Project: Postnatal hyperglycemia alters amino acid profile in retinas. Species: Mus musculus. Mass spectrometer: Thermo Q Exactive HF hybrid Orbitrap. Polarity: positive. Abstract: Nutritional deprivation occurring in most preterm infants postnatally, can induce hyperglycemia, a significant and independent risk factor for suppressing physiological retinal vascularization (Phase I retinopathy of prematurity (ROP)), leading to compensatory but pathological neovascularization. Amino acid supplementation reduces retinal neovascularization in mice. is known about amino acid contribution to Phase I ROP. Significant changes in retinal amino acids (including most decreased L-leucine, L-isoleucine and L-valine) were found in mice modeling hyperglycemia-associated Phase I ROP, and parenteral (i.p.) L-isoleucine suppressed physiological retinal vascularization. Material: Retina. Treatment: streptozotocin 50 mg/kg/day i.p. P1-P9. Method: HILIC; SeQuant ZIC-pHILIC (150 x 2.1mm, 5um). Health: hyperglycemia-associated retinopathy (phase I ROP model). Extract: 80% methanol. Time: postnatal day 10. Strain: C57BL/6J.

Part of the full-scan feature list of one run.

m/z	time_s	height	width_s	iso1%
159.0761	720	1.9e5	6	-
102.1283	720	1.9e5	46	-
157.0607	720	1.5e5	13	-
248.0527	720	1.3e5	12	-
267.0819	720	1.1e5	10	-
228.1108	720	1.1e5	10	-
340.0276	720	9.2e4	19	-
77.0370	720	7.9e4	13	-
329.1928	720	6.3e4	9	-
363.1361	720	6.1e4	9	-
414.0921	720	4.5e4	10	-
153.0479	720	4.4e4	10	-
261.9741	720	3.7e4	9	-
79.0437	721	3.0e5	13	-
195.0025	721	1.8e5	12	-
156.0267	721	1.1e5	12	-
178.0087	721	1.0e5	15	-
210.0870	721	9.7e4	10	-
114.0609	721	7.5e4	13	-
157.0738	721	7.3e4	52	-
130.0611	721	5.8e4	9	-
595.7226	721	5.3e4	10	-
301.1866	721	4.8e4	12	-
134.0173	723	2.3e5	15	-
310.1128	723	1.7e5	14	-
364.0634	723	1.7e5	11	-
253.0080	723	1.3e5	13	-
156.1117	723	1.1e5	15	-
156.0421	723	1.1e5	13	-
644.1546	723	9.0e4	10	-
178.0090	723	8.2e4	10	-
216.1200	723	7.0e4	11	-
227.1753	723	6.6e4	11	-
164.0846	723	5.6e4	49	-
468.0640	723	5.1e4	9	-
93.0454	723	4.8e4	18	-
431.1190	724	2.2e5	12	-
288.1187	724	9.1e4	23	-
172.0715	724	8.4e4	12	-
453.1009	724	7.4e4	12	-
446.0823	724	4.9e4	10	-
101.0351	724	4.9e4	10	-
202.2277	724	4.0e4	47	-
116.0111	724	3.9e4	15	-
76.0282	725	2.8e5	12	-
198.0524	725	2.2e5	14	-
375.1983	725	1.2e5	14	-
119.0584	725	1.1e5	14	-
450.0184	725	9.0e4	16	-
328.1248	725	8.9e4	11	-
147.0443	725	7.7e4	27	-
427.1507	725	7.1e4	13	-
92.0470	725	7.0e4	19	-
132.0495	725	6.9e4	25	-
329.1486	725	6.6e4	12	-
260.0267	725	5.4e4	12	-
325.1192	725	4.9e4	18	-
101.0714	725	4.7e4	28	-
325.1060	725	4.7e4	15	-
741.1259	725	4.2e4	13	-
316.1235	725	3.4e4	6	-
191.1640	725	3.4e4	29	-
263.0734	727	4.3e5	14	-
184.1196	727	4.1e5	13	-
302.0631	727	1.4e5	25	-
336.0687	727	9.7e4	8	-
194.0843	727	9.5e4	31	-
278.0631	727	6.6e4	10	-
643.0929	727	5.9e4	10	-
219.0973	727	5.3e4	12	-
231.0644	727	5.0e4	16	-
400.0748	727	3.8e4	8	-
83.0474	727	3.5e4	28	-
81.0454	727	3.4e4	126	-
106.0698	728	3.0e5	11	-
187.0186	728	2.0e5	15	-
309.1287	728	1.7e5	13	-
158.1539	728	1.6e5	25	-
345.1403	728	8.3e4	11	-
107.0474	728	7.4e4	13	-
459.1848	728	6.9e4	13	-
246.0792	728	6.8e4	24	-
428.1793	728	6.8e4	12	-
551.9890	728	6.6e4	8	-
225.0536	728	5.3e4	13	-
249.0632	728	4.8e4	17	-
319.1192	728	4.6e4	15	-
823.1447	728	4.6e4	5	-
683.1211	728	4.3e4	15	-
106.0302	729	2.6e5	9	-
258.1180	729	2.0e5	15	-
124.0871	729	1.3e5	456	-
431.0726	729	1.1e5	14	-
276.2000	729	7.5e4	6	-
430.0856	729	7.1e4	10	-
427.0986	729	7.0e4	9	-
347.0249	729	5.8e4	15	-
346.1341	729	5.2e4	12	-
210.0970	729	5.0e4	14	-
129.0660	729	4.6e4	29	-
192.0799	729	4.4e4	10	-
194.0365	729	4.4e4	17	-
405.0089	729	4.2e4	12	-
172.1525	729	3.7e4	82	-
197.0427	729	3.6e4	15	-
391.1584	729	3.5e4	9	-
876.3170	729	3.4e4	16	-
166.0862	729	3.4e4	126	-
318.1769	731	2.8e5	17	12
176.0603	731	2.5e5	6	-
276.0353	731	9.7e4	8	-
713.1320	731	9.7e4	14	25
159.0398	731	7.9e4	6	-
164.0552	731	6.9e4	15	-
191.9843	731	5.9e4	18	-
643.8203	731	5.2e4	13	-
198.0351	731	4.9e4	15	-
233.9145	731	4.8e4	59	-
204.0865	733	3.9e5	17	-
136.0619	733	1.9e5	101	-
106.0705	733	1.3e5	15	-
100.0221	733	9.7e4	17	-
342.0694	733	7.7e4	14	-
284.0525	733	6.8e4	26	-
264.0394	733	5.4e4	14	-
625.1159	734	4.3e5	17	21
275.0522	734	3.4e5	14	-
298.1007	734	2.9e5	18	11
245.5623	734	2.0e5	12	20
378.0711	734	1.4e5	14	-
150.0341	734	1.1e5	15	-
277.1157	734	1.1e5	12	-
138.0550	734	9.5e4	15	-
115.0869	734	9.2e4	14	-
422.0356	734	8.3e4	17	-
252.1075	734	7.8e4	14	-
395.1090	734	6.0e4	13	-
380.0950	734	5.0e4	10	-
259.0922	734	5.0e4	15	-
160.0735	734	4.5e4	15	-
147.1089	734	4.1e4	22	-
234.0247	736	1.4e5	14	-
70.0659	736	1.1e5	17	-
511.0968	736	1.0e5	17	-
200.1026	736	9.1e4	17	-
351.1983	736	6.6e4	13	-
150.0137	736	5.8e4	22	-
168.0654	736	5.5e4	17	-
359.1685	736	5.3e4	21	-
360.0604	736	4.6e4	12	-
216.0143	736	4.5e4	14	-
97.0290	736	4.3e4	20	-
387.1905	736	4.2e4	11	-
222.8017	736	3.9e4	13	-
116.0710	737	3.9e5	23	-
114.0553	737	8.4e4	17	-
133.0973	737	6.5e4	15	-
216.6134	737	5.6e4	14	-
290.0200	737	4.8e4	14	-
132.1044	737	4.8e4	30	-
689.0500	737	4.6e4	8	-
160.0968	737	3.4e4	115	-
96.0450	737	3.4e4	19	-
176.1442	738	2.5e5	6	-
177.1000	738	2.2e5	17	-
630.0712	738	2.0e5	18	17
432.2200	738	1.1e5	14	-
123.0406	738	5.1e4	54	-
188.0552	738	4.8e4	17	-
482.1983	738	3.8e4	14	-
130.0977	738	3.7e4	14	-
176.0602	739	2.2e5	6	8
324.0588	739	2.1e5	15	10
443.1344	739	9.0e4	19	-
305.1452	739	8.2e4	12	-
652.0535	739	5.5e4	18	-
227.0635	739	4.2e4	28	-
114.0746	739	4.1e4	14	-
172.1162	739	3.7e4	23	-
615.1552	741	3.2e5	15	24
336.1399	741	2.7e5	13	14
212.1497	741	1.8e5	5	-
239.0312	741	1.1e5	14	-
214.0142	741	8.8e4	23	-
274.0920	741	6.5e4	10	-
292.1023	741	6.0e4	13	-
260.0527	742	1.7e5	13	-
297.0344	742	7.3e4	19	-
190.1072	742	7.2e4	273	-
250.0932	743	1.7e5	23	11
156.1112	743	7.1e4	10	-
257.0417	743	7.0e4	13	-
637.1372	743	4.9e4	16	-
399.2870	743	4.8e4	12	-
282.0347	743	4.0e4	12	-
120.0658	745	2.7e5	79	-
241.1292	745	2.4e5	14	8
298.0965	745	9.4e4	24	-
218.1133	745	3.5e4	15	-
272.1714	745	3.5e4	19	-
